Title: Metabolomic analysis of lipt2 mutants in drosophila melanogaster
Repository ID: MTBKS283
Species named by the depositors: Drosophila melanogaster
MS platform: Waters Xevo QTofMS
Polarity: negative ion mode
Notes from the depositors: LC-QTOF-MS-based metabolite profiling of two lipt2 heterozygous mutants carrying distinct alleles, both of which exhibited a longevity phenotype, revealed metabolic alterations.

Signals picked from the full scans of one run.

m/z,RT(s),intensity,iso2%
142.018,8,8.1e0,-
201.022,8,3.0e0,-
188.971,11,1.0e1,-
60.022,11,9.0e0,-
240.972,12,1.4e1,-
228.172,14,3.0e0,-
242.965,15,9.1e0,-
188.965,15,6.1e0,-
128.000,16,3.0e0,-
592.938,21,1.3e1,-
116.974,21,3.0e0,-
128.958,21,1.4e1,-
353.083,21,1.1e1,-
60.017,21,1.0e1,-
222.131,21,1.0e1,-
189.008,24,1.1e1,-
220.114,26,1.0e1,-
72.014,26,6.1e0,-
266.095,26,6.1e0,-
102.058,27,1.5e1,-
151.060,28,1.2e1,-
85.028,28,1.0e1,-
826.251,29,4.4e0,-
684.205,30,1.1e1,-
484.135,30,9.0e0,-
83.016,30,4.1e0,-
807.234,31,6.1e0,-
666.197,31,1.3e1,-
499.103,31,6.1e0,-
60.015,31,4.5e0,-
104.030,35,6.1e0,-
222.013,37,7.5e0,-
328.113,38,8.1e0,-
223.020,38,4.6e0,-
128.956,38,4.1e0,-
215.037,40,1.2e1,-
118.921,40,8.5e0,-
196.060,42,7.1e0,-
145.057,42,1.3e1,-
179.053,43,1.5e1,-
